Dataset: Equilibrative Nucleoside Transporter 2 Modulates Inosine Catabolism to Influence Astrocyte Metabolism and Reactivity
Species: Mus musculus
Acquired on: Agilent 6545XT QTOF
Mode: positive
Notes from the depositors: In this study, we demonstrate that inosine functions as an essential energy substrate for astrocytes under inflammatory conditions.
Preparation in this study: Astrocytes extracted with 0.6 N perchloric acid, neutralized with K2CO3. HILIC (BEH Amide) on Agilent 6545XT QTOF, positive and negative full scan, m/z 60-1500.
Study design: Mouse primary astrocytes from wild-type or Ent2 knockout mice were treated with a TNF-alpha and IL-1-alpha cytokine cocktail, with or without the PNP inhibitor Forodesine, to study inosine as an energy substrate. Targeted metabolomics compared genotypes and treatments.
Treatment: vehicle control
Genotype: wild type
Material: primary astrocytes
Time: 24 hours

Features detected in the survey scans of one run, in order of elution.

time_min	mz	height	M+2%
5.27	87.055	4.0e2	-
5.27	115.075	4.0e2	-
5.27	314.057	3.8e2	-
5.27	227.125	3.7e2	-
5.28	81.913	5.9e2	-
5.28	170.033	4.8e2	-
5.28	182.082	4.6e2	-
5.28	483.015	3.9e2	-
5.29	375.098	1.3e3	-
5.29	298.096	1.3e3	-
5.29	548.108	8.6e2	-
5.29	564.082	8.0e2	-
5.29	102.055	7.2e2	-
5.29	99.044	4.9e2	-
5.29	291.926	3.3e2	-
5.29	156.077	2.8e2	-
5.30	446.134	6.2e2	-
5.30	196.877	5.3e2	-
5.30	122.097	4.0e2	-
5.30	212.851	3.7e2	-
5.30	180.904	3.4e2	-
5.31	121.101	4.5e2	-
5.31	119.087	4.2e2	-
5.31	75.092	3.5e2	-
5.32	202.180	5.7e2	-
5.33	176.875	1.2e3	-
5.33	447.066	9.4e2	-
5.33	362.014	5.4e2	-
5.33	90.110	3.7e2	-
5.33	124.076	3.4e2	-
5.33	178.873	2.7e2	-
5.34	346.041	7.3e2	-
5.34	183.102	3.2e2	-
5.34	402.097	3.1e2	-
5.34	210.196	2.8e2	-
5.35	112.051	1.2e3	-
5.35	408.991	1.1e3	-
5.35	424.965	8.9e2	-
5.35	199.143	4.6e2	-
5.35	468.928	3.5e2	-
5.36	349.053	1.1e3	-
5.36	282.100	8.6e2	-
5.36	147.169	6.6e2	-
5.36	446.947	6.1e2	-
5.36	430.972	5.2e2	-
5.36	101.060	4.4e2	-
5.36	169.086	4.0e2	-
5.36	427.377	3.5e2	-
5.36	130.142	1.1e3	-
5.36	144.927	7.4e2	-
5.36	116.071	5.8e2	-
5.36	393.017	5.5e2	-
5.36	359.123	4.5e2	-
5.36	204.226	4.0e2	-
5.36	462.921	2.8e2	-
5.37	107.086	3.8e2	-
5.37	200.095	3.6e2	-
5.39	129.102	3.9e2	-
5.39	111.044	3.1e2	-
5.39	125.071	3.1e2	-
5.40	156.042	7.8e2	-
5.40	139.051	5.5e2	-
5.41	174.896	9.7e2	-
5.41	294.854	6.2e2	-
5.41	103.955	5.9e2	-
5.41	251.982	4.2e2	-
5.41	115.076	3.2e2	-
5.41	425.362	2.7e2	-
5.41	158.922	7.5e2	-
5.42	250.987	2.7e2	-
5.43	256.899	3.4e2	-
5.44	416.860	8.0e2	-
5.44	454.815	4.0e2	-
5.44	438.845	3.8e2	-
5.44	302.923	3.7e2	-
5.45	80.974	3.3e2	-
5.46	280.963	7.3e2	-
5.46	400.899	6.9e2	-
5.46	136.939	2.8e2	-
5.47	111.080	3.2e2	-
5.49	465.991	1.0e3	-
5.49	450.017	8.6e2	-
5.49	348.070	5.8e2	-
5.51	137.097	2.8e2	-
5.53	324.059	4.2e2	-
5.54	250.987	3.6e2	-
5.55	427.377	4.4e2	-
5.55	169.085	3.9e2	-
5.56	179.981	1.2e3	-
5.56	305.027	9.1e2	-
5.56	283.045	7.8e2	-
5.56	321.000	6.2e2	-
5.56	299.941	5.4e2	-
5.56	79.054	4.8e2	-
5.56	182.081	4.5e2	-
5.56	152.070	3.8e2	-
5.57	201.963	1.1e3	-
5.57	185.990	5.1e2	-
5.57	155.070	3.9e2	-
5.57	107.086	3.5e2	-
5.58	217.938	6.2e2	-
5.58	109.064	4.3e2	-
5.58	119.087	2.7e2	-
5.60	101.060	3.4e2	-
5.61	153.091	4.1e2	-
5.61	111.044	4.1e2	-
5.61	109.101	4.9e2	-
5.61	125.071	4.6e2	-
5.61	128.070	4.2e2	-
5.61	121.064	4.0e2	-
5.61	103.086	3.6e2	-
5.61	425.362	3.4e2	-
5.62	84.045	5.6e2	-
5.63	346.126	4.5e2	-
5.63	130.050	4.1e2	-
5.64	111.080	5.4e2	-
5.64	99.044	4.9e2	-
5.64	152.057	4.1e2	-
5.65	149.024	9.9e2	-
5.65	294.854	6.1e2	-
5.65	127.075	4.7e2	-
5.65	121.101	4.3e2	-
5.65	112.076	3.1e2	-
5.66	142.948	5.2e2	-
5.66	251.982	4.3e2	-
5.66	115.076	3.7e2	-
5.66	278.880	6.2e2	-
5.66	196.877	4.9e2	-
5.66	139.050	4.4e2	-
5.66	180.904	3.8e2	-
5.66	123.055	3.2e2	-
5.67	212.851	3.3e2	-
5.68	122.081	3.7e2	-
5.68	132.076	3.3e2	-
5.69	139.075	4.2e2	-
5.69	104.071	3.3e2	-
5.71	766.121	5.9e2	-
5.73	342.018	7.9e2	-
5.73	56.049	6.9e2	-
5.73	162.955	3.9e2	-
5.74	366.053	7.9e2	-
5.74	405.095	6.8e2	-
5.74	153.138	4.2e2	-
5.75	389.120	1.1e3	-
5.75	451.142	7.4e2	-
5.75	158.951	7.3e2	-
5.75	326.014	5.9e2	-
5.75	357.961	5.5e2	-
5.75	469.152	5.2e2	-
5.75	102.091	3.6e2	-
5.76	304.097	1.1e3	-
5.76	341.988	8.6e2	-
5.76	408.071	4.0e2	-
5.76	244.039	7.9e2	-
5.76	382.074	4.0e2	-
5.77	205.154	7.9e2	-
5.77	109.065	4.0e2	-
5.81	290.145	3.9e2	-
5.81	119.087	3.2e2	-
5.82	103.086	4.1e2	-
5.83	180.904	5.3e2	-
5.83	132.076	4.0e2	-
5.83	111.044	3.2e2	-
5.84	89.108	1.3e3	-
5.84	112.112	4.0e2	-
5.84	146.165	3.4e2	-
5.84	164.930	3.1e2	-
5.85	196.877	6.5e2	-
5.85	142.947	4.8e2	-
5.85	103.955	4.1e2	-
5.85	212.851	4.0e2	-
5.85	123.117	3.3e2	-
5.86	743.085	5.4e2	-
5.86	110.096	4.6e2	-
5.87	726.151	6.4e2	-
5.87	200.094	2.8e2	-
5.88	338.075	1.2e3	-
5.88	167.067	3.7e2	-
5.88	137.097	3.6e2	-
5.88	121.064	2.8e2	-
5.88	665.913	2.6e2	-
5.89	258.110	1.0e3	-
5.89	182.081	6.7e2	-
5.89	1036.975	4.9e2	-
5.89	408.179	3.8e2	-
5.90	1014.995	1.1e3	-
5.90	226.108	2.9e2	-
5.91	583.912	6.1e2	-
5.91	1052.950	3.3e2	-
5.91	111.080	5.7e2	-
5.91	154.086	4.0e2	-
5.91	251.982	3.2e2	-
5.92	551.964	8.5e2	-
5.92	337.141	3.9e2	-
5.93	712.189	6.0e2	-
5.93	82.998	4.1e2	-
5.93	165.054	3.2e2	-
5.95	360.032	1.2e3	-
5.95	115.076	4.4e2	-
5.95	130.050	3.9e2	-
